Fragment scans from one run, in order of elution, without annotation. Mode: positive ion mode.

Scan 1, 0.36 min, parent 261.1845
88.9594 [5]
89.9807 [4]
116.0544 [4]
149.0253 [29]
150.0285 [5]
202.9787 [4]
205.1246 [8]
261.1844 [100]

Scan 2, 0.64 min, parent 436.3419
149.0251 [100]
150.0287 [11]
167.0362 [13]

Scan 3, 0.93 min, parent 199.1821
100.0760 [31]
128.9508 [100]
135.9457 [29]
140.0469 [26]
146.9612 [66]
155.9745 [32]
158.9633 [37]
169.0497 [29]
194.9437 [43]
199.1808 [45]

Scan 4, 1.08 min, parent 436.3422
149.0234 [100]
150.0279 [10]
167.0362 [17]

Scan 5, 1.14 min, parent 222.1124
113.9653 [25]
119.0508 [36]
155.9745 [100]
156.9824 [36]
163.0415 [23]
174.9954 [23]
177.9590 [59]
178.1226 [46]
200.9723 [78]
222.1158 [95]

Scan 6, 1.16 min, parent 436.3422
149.0233 [100]
150.0286 [12]
167.0362 [17]
267.2645 [4]

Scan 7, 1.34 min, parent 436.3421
149.0253 [100]
150.0286 [12]
167.0362 [14]

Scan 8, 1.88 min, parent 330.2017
83.0618 [5]
124.0888 [70]
149.0620 [100]
165.1160 [88]
166.1185 [6]
207.1277 [58]
230.1425 [13]
308.9041 [7]

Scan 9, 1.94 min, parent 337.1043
132.0117 [5]
296.1540 [22]
315.8900 [7]
337.1041 [100]

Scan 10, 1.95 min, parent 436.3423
149.0254 [100]
150.0179 [3]
150.0287 [14]
167.0360 [17]

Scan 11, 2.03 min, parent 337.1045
75.1095 [4]
294.2363 [5]
296.1538 [11]
337.1042 [100]

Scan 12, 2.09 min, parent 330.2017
91.0755 [5]
124.0871 [72]
148.0888 [12]
149.0617 [82]
165.1136 [62]
166.0986 [11]
207.1239 [100]
230.1433 [5]
291.7523 [5]
327.9789 [5]

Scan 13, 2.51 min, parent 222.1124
113.9652 [34]
119.0508 [33]
141.9607 [30]
155.9769 [50]
156.9850 [24]
159.9712 [27]
177.9590 [32]
178.1256 [32]
200.9754 [47]
222.1124 [100]

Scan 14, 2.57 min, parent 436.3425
149.0232 [100]
150.0280 [11]
152.8417 [3]
167.0362 [19]
274.9629 [3]
311.3389 [3]
352.1006 [3]
391.8111 [3]
419.1859 [4]

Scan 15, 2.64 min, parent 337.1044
149.0725 [24]
224.7812 [4]
296.1555 [9]
337.1037 [100]

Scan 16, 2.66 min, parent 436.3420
149.0252 [100]
150.0286 [14]
167.0360 [16]

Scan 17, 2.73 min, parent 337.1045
100.0415 [4]
149.0710 [36]
270.7817 [4]
279.1050 [7]
279.7400 [5]
297.2398 [5]
337.1038 [100]

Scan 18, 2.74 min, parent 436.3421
149.0232 [100]
150.0286 [13]
167.0360 [18]
217.2272 [3]
228.2782 [3]

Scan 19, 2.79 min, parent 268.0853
105.0350 [8]
189.0450 [4]
209.0507 [6]
227.0589 [47]
228.0658 [7]
245.0458 [5]
245.0695 [100]
246.0731 [14]
263.0799 [56]
264.0877 [6]

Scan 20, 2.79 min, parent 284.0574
187.0081 [7]
225.0232 [7]
239.1513 [4]
243.0351 [7]
245.0734 [11]
253.0900 [6]
261.0416 [100]
262.0444 [17]
263.0850 [8]
279.0561 [4]

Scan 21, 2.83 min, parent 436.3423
149.0232 [100]
150.0281 [10]
167.0362 [17]
249.0443 [3]
267.0527 [4]
303.9532 [3]
331.6910 [3]

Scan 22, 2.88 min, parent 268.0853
94.0261 [4]
99.0450 [4]
121.1022 [6]
181.1021 [5]
189.0459 [4]
227.0590 [53]
245.0694 [100]
246.0766 [8]
263.0800 [56]
264.0903 [4]

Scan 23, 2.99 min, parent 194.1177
89.0613 [7]
107.0508 [4]
109.9602 [2]
113.9654 [5]
131.9762 [3]
133.0880 [2]
135.0460 [48]
136.0493 [4]
170.9755 [2]
194.1208 [100]

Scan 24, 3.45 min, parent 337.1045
148.0345 [4]
149.0728 [21]
176.2239 [4]
238.7847 [4]
245.1022 [5]
249.7293 [4]
337.1036 [100]

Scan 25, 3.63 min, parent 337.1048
78.8949 [3]
149.0730 [24]
210.9770 [3]
273.1021 [32]
284.1017 [4]
291.1118 [34]
296.1550 [5]
308.8687 [4]
331.1302 [4]
337.1039 [100]

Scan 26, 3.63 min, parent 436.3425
149.0254 [100]
150.0291 [12]
167.0362 [17]
228.9630 [3]

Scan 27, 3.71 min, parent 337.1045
149.0729 [15]
149.1452 [3]
172.8836 [2]
296.1545 [5]
337.1039 [100]

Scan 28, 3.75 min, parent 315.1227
105.0351 [18]
149.0597 [100]
150.0633 [12]
232.9321 [7]

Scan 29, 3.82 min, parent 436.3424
149.0254 [100]
150.0282 [11]
167.0364 [15]
194.9797 [4]

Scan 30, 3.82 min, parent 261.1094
90.9781 [30]
148.9982 [6]
149.0248 [10]
163.1137 [6]
175.0310 [7]
214.2197 [54]
221.9272 [6]
243.1416 [6]
261.1134 [100]

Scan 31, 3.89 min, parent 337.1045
78.8993 [3]
109.9279 [2]
149.0729 [16]
210.9422 [3]
295.1739 [3]
296.1566 [5]
337.1036 [100]

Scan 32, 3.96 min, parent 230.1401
81.0712 [4]
124.0882 [6]
148.0782 [4]
148.0885 [18]
149.0719 [5]
149.1344 [11]
167.1434 [4]
174.1292 [5]
189.1152 [5]
230.1436 [100]

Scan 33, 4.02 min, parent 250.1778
121.0663 [49]
123.0814 [48]
133.8538 [51]
133.9712 [100]
191.0439 [52]
203.9406 [62]
226.9567 [95]
233.1568 [59]

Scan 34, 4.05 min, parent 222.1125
113.9641 [34]
119.0509 [39]
141.9588 [44]
149.0233 [100]
155.9745 [76]
159.9713 [33]
177.9590 [41]
178.1255 [42]
200.9725 [82]
222.1162 [96]

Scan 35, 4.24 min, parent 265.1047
94.0786 [4]
111.9025 [4]
220.9087 [10]
265.1042 [100]

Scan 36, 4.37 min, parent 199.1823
95.0869 [16]
100.0760 [47]
128.9509 [100]
135.9470 [35]
140.0486 [25]
146.9612 [59]
153.9581 [20]
158.9637 [38]
176.9741 [16]
199.1815 [59]

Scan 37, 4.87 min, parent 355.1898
90.9771 [39]
158.9651 [8]
163.0769 [8]
164.0850 [20]
220.9376 [19]
285.1162 [16]
299.1272 [52]
300.1349 [13]
308.9049 [20]
355.1891 [100]

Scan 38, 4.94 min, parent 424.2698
90.9781 [100]
125.2361 [23]
130.6260 [25]
158.9648 [32]
220.9370 [61]
331.5883 [29]

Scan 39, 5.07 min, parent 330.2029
81.0712 [11]
124.0886 [44]
149.0598 [100]
165.1133 [37]
166.0997 [12]
171.0162 [11]
207.1239 [46]
285.1899 [13]
287.2027 [8]
295.2315 [12]

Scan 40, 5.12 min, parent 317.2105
81.0711 [6]
95.0867 [5]
109.1025 [6]
165.0558 [4]
271.2097 [14]
273.1887 [6]
299.2047 [13]
300.2076 [5]
301.1854 [7]
317.2094 [100]

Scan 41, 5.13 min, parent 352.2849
80.9490 [6]
124.0885 [19]
148.0889 [17]
230.1398 [100]
231.1457 [12]
252.7456 [4]
289.2155 [65]
290.2220 [7]
311.1979 [4]
331.3075 [4]

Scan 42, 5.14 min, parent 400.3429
116.0720 [3]
172.1331 [100]
173.1374 [12]
284.2294 [4]
284.2581 [69]
285.2620 [16]
400.3421 [89]

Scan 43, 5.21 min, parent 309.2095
81.0712 [15]
95.0869 [13]
98.9845 [64]
107.0869 [16]
109.1026 [16]
165.0934 [38]
171.1039 [16]
193.1253 [100]
194.1286 [18]
291.1952 [51]

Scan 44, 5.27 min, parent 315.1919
81.0710 [5]
105.0339 [16]
106.0867 [12]
149.0597 [100]
150.0632 [12]
269.1949 [8]
271.2102 [5]
315.1909 [90]

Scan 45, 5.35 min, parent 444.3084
83.0868 [10]
101.0974 [20]
143.0111 [6]
191.8075 [5]
199.0759 [100]
299.1606 [59]
300.1677 [8]
309.2560 [5]
380.1454 [6]
399.2503 [41]

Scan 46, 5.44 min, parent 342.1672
105.0338 [9]
163.0752 [13]
301.0934 [3]
301.1094 [5]
301.1408 [100]
302.1440 [23]

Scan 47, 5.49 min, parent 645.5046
90.9771 [6]
299.1954 [11]
343.2218 [4]
344.2251 [5]
345.1715 [3]
345.2022 [12]
345.2373 [100]
346.2405 [21]

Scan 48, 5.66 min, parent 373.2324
90.9771 [60]
327.1723 [3]
327.2266 [100]
328.2301 [25]
329.2442 [7]
373.2379 [20]

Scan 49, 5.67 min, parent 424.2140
333.1504 [6]
335.1664 [30]
336.1684 [9]
337.1819 [100]
338.1852 [30]
339.1852 [4]
353.1774 [8]
355.1926 [85]
356.1960 [22]
378.2084 [4]

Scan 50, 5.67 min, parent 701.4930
90.9771 [47]
327.2266 [100]
328.2302 [21]
351.2499 [3]
373.2321 [95]
374.2353 [24]

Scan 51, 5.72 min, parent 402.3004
129.0182 [8]
133.0648 [60]
141.0927 [23]
171.1379 [8]
189.1272 [29]
245.1895 [7]
273.1481 [100]
274.1515 [22]
329.2106 [58]
330.2142 [15]

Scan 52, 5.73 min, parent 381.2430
85.1022 [3]
95.0869 [7]
109.1026 [7]
269.1197 [5]
308.9042 [6]
325.1793 [22]
326.1877 [7]
327.1982 [3]
336.8969 [12]
381.2417 [100]

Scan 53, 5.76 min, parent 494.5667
85.1026 [8]
89.0602 [51]
133.0860 [29]
177.1125 [11]
239.1518 [2]
270.3206 [5]
283.1750 [17]
285.2824 [2]
479.3938 [9]
494.5654 [100]

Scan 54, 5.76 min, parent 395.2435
83.0866 [5]
89.0608 [8]
95.0867 [8]
109.1025 [7]
110.0723 [5]
189.0081 [6]
337.1864 [5]
349.2409 [31]
350.2443 [8]
395.2418 [100]

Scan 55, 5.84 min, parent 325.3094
81.0714 [63]
83.0871 [70]
85.0664 [24]
95.0872 [100]
97.1029 [75]
109.1030 [73]
111.1186 [30]
121.1031 [26]
123.1188 [40]
284.3002 [44]

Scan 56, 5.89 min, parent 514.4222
85.0766 [100]
131.0831 [16]
211.9848 [3]
281.1572 [5]
337.2213 [4]
447.6860 [3]

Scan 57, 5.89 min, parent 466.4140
85.0775 [12]
85.1026 [20]
89.0602 [100]
90.0643 [3]
97.1022 [4]
133.0859 [54]
151.0991 [4]
177.1143 [9]
239.1525 [28]
449.3836 [16]

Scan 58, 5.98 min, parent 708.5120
383.1407 [25]
439.2020 [55]
495.2655 [100]
496.2684 [40]
551.3273 [55]
552.3312 [20]
607.3917 [50]
608.3974 [31]
663.4540 [43]
664.4568 [28]

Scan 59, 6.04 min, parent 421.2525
335.1661 [22]
337.1820 [22]
339.2043 [16]
355.1923 [26]
357.2080 [100]
358.2106 [33]
359.2104 [19]
375.2187 [55]
376.2229 [12]
377.2203 [12]

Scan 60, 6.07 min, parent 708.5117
383.1401 [27]
439.2028 [50]
495.2653 [100]
496.2687 [43]
551.3281 [45]
552.3314 [23]
607.3904 [45]
608.3936 [24]
663.4526 [40]
664.4563 [25]

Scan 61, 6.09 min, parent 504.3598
235.0517 [34]
291.1141 [56]
292.1218 [8]
347.1768 [100]
348.1797 [34]
403.2396 [41]
404.2515 [20]
459.3115 [25]
460.3110 [5]
504.3649 [12]

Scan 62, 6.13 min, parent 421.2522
189.0062 [21]
335.1728 [17]
337.1822 [23]
339.2044 [16]
355.1937 [24]
357.2078 [100]
358.2101 [29]
359.2089 [25]
375.2182 [49]
377.2226 [21]

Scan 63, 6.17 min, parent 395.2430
85.0770 [9]
110.0721 [10]
174.9916 [8]
189.0077 [10]
303.2328 [9]
309.1541 [8]
331.1838 [25]
349.1962 [12]
349.2412 [48]
395.2413 [100]

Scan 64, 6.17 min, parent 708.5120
383.1485 [21]
439.2015 [53]
495.2647 [100]
496.2698 [44]
551.3285 [54]
552.3426 [21]
607.3925 [51]
608.3960 [30]
663.4534 [35]
664.4557 [29]

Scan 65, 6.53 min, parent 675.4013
98.9845 [22]
146.9351 [16]
226.8785 [5]
226.8995 [100]
228.8973 [3]

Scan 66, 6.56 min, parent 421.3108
85.1025 [1]
110.0724 [1]
195.1245 [1]
309.1851 [5]
310.1908 [1]
357.2157 [3]
365.2048 [1]
365.2469 [20]
366.2504 [6]
421.3094 [100]

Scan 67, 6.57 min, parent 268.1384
89.0611 [34]
95.0869 [12]
98.9845 [100]
110.0726 [20]
133.0875 [21]
188.0958 [23]
195.1226 [63]
223.1207 [22]
227.1078 [26]
268.1351 [30]

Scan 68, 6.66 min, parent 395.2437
85.0771 [11]
85.1027 [5]
89.0607 [6]
112.0883 [8]
174.9916 [6]
303.2347 [7]
331.1808 [7]
349.1975 [11]
349.2416 [29]
395.2429 [100]

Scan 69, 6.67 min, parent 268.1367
89.0611 [41]
98.9857 [100]
110.0729 [26]
133.0876 [25]
147.0682 [26]
188.0953 [31]
195.1230 [67]
223.1212 [34]
227.1081 [32]
268.1350 [35]

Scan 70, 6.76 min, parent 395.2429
85.0771 [8]
110.0723 [7]
130.0537 [6]
157.0408 [6]
158.9982 [6]
303.2310 [16]
331.1803 [6]
349.2344 [44]
389.3575 [5]
395.2410 [100]

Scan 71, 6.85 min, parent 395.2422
95.0863 [4]
110.0727 [6]
119.1448 [4]
206.1184 [4]
303.2337 [16]
331.1809 [7]
349.1966 [8]
349.2411 [43]
350.2413 [5]
395.2405 [100]

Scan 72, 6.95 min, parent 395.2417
83.0866 [4]
85.0769 [5]
173.0128 [6]
189.0069 [4]
243.0760 [3]
303.2334 [15]
349.1949 [10]
349.2337 [42]
350.2437 [6]
395.2411 [100]

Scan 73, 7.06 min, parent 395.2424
85.0768 [5]
90.9779 [7]
132.8405 [3]
158.9654 [4]
189.0075 [4]
206.1201 [6]
303.2328 [7]
349.2410 [46]
350.2439 [7]
395.2404 [100]

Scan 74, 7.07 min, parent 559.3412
95.0506 [8]
127.0228 [8]
128.9231 [11]
204.9575 [13]
222.9645 [86]
223.9705 [8]
279.0270 [100]
280.0299 [16]
281.0277 [9]
335.0888 [16]

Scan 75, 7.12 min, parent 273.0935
110.0727 [7]
112.0883 [7]
122.0723 [7]
124.0880 [5]
136.0878 [7]
150.1043 [13]
165.0083 [16]
174.0110 [10]
232.0708 [6]
273.0938 [100]

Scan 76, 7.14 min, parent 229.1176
106.0405 [23]
110.0728 [21]
147.0683 [62]
148.0887 [35]
149.0839 [24]
161.0842 [18]
187.0977 [42]
188.0941 [29]
188.1082 [100]
189.1141 [40]

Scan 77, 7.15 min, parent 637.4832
233.1898 [60]
237.1137 [14]
273.1862 [9]
295.1746 [22]
349.2189 [14]
433.2804 [16]
451.2885 [9]
563.4207 [25]
619.4706 [100]
620.4757 [58]

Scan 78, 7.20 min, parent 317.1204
80.9491 [11]
82.9459 [4]
85.0771 [3]
100.0778 [2]
112.0880 [3]
124.0877 [3]
143.9122 [2]
178.1095 [2]
312.0227 [3]
317.1200 [100]

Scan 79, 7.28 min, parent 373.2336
87.0927 [5]
90.9771 [81]
110.0724 [5]
219.9412 [4]
314.9110 [5]
327.2267 [100]
328.2364 [24]

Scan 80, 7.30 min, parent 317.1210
80.9209 [2]
80.9483 [20]
82.9462 [11]
90.9776 [7]
92.9247 [2]
110.0723 [4]
121.1033 [2]
224.7430 [2]
231.1384 [3]
317.1205 [100]

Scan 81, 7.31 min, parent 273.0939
110.0727 [8]
112.0885 [7]
150.1046 [13]
163.0988 [4]
165.0105 [7]
174.0116 [8]
176.0080 [3]
203.1457 [3]
232.0723 [6]
273.0942 [100]

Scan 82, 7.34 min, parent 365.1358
90.0844 [4]
95.0866 [3]
112.0880 [4]
184.8912 [7]
303.2338 [6]
319.2288 [4]
365.1354 [100]

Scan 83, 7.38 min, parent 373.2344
87.0925 [3]
90.9771 [70]
232.2001 [4]
327.2270 [100]
328.2318 [31]
373.2392 [22]

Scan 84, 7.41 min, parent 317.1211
80.9484 [26]
81.9766 [2]
82.9462 [8]
90.9781 [9]
112.0879 [3]
121.0663 [2]
150.1035 [2]
198.0844 [2]
253.8638 [3]
317.1201 [100]

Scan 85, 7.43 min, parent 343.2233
80.9490 [6]
85.0773 [9]
90.9779 [22]
105.0339 [51]
107.9683 [32]
120.0586 [5]
152.1333 [6]
163.0753 [79]
299.1985 [11]
343.2223 [100]

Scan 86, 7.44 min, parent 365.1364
90.9775 [5]
110.0726 [3]
122.8953 [3]
162.9994 [5]
184.8914 [14]
212.9620 [3]
291.1660 [3]
303.2353 [5]
319.2303 [4]
365.1352 [100]

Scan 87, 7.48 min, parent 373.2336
90.9771 [61]
233.9872 [3]
327.1923 [6]
327.2263 [100]
328.2357 [20]
373.2380 [26]

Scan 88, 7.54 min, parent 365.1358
90.9779 [5]
110.0722 [5]
184.8915 [6]
208.8332 [4]
365.1351 [100]

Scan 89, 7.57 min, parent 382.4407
95.0868 [4]
112.0883 [2]
214.2550 [2]
238.7486 [2]
308.9048 [8]
315.1970 [12]
336.8998 [8]
338.3480 [17]
343.2274 [9]
382.4405 [100]

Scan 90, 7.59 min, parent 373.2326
80.9489 [4]
90.9771 [72]
327.1928 [6]
327.2269 [100]
328.2298 [27]
343.2572 [3]
373.2356 [23]

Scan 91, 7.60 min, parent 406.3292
97.9729 [5]
134.1097 [6]
164.8343 [6]
360.3235 [78]
361.3329 [23]
400.7288 [6]
406.3274 [100]

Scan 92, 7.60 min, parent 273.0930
83.0615 [4]
110.0729 [7]
122.0726 [4]
136.0888 [7]
148.0889 [7]
149.0831 [5]
150.1046 [12]
174.0113 [7]
233.0795 [7]
273.0941 [100]

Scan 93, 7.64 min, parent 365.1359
90.9778 [6]
95.0615 [6]
110.0726 [7]
162.9991 [5]
167.9054 [4]
184.8912 [8]
303.2365 [7]
365.1358 [100]

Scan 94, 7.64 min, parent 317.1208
80.9493 [26]
82.9456 [13]
83.0618 [2]
90.9781 [11]
109.0775 [2]
112.0880 [3]
151.0993 [3]
181.9508 [2]
309.9432 [2]
317.1204 [100]

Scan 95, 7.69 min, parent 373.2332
90.9771 [72]
327.1928 [7]
327.2265 [100]
328.2286 [24]
373.2345 [22]

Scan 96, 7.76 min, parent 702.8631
90.9771 [42]
158.9640 [50]
226.9513 [100]
227.9546 [4]
294.9384 [6]
362.9259 [19]
430.9135 [5]

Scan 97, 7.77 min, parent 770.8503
90.9771 [35]
158.9640 [46]
226.9513 [100]
227.9547 [4]
294.9386 [6]
362.9260 [20]
430.9137 [10]

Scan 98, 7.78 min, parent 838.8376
80.9491 [10]
90.9781 [41]
158.9641 [37]
216.9255 [5]
226.9511 [100]
227.9584 [3]
294.9442 [5]
362.9257 [24]
430.9147 [18]

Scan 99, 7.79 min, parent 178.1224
91.0557 [15]
116.9721 [10]
119.0493 [47]
120.0543 [5]
137.9229 [7]
138.9945 [25]
139.9896 [4]
155.9333 [22]
155.9746 [16]
178.1251 [100]

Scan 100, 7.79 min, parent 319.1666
90.9771 [3]
149.0726 [2]
184.8888 [44]
213.1170 [2]
237.1161 [2]
252.8760 [6]
274.8550 [3]
278.1398 [3]
319.1662 [100]

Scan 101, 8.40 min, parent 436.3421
149.0233 [100]
150.0284 [11]
167.0358 [16]

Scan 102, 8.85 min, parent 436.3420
149.0253 [100]
150.0286 [10]
167.0358 [15]

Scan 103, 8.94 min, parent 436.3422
149.0233 [100]
150.0284 [12]
167.0359 [19]

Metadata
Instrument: Q Exactive
Study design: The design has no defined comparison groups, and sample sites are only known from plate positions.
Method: Q Exactive, data-dependent MS/MS
Run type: blank
Data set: Wide MS Course Human Habitat Group 1
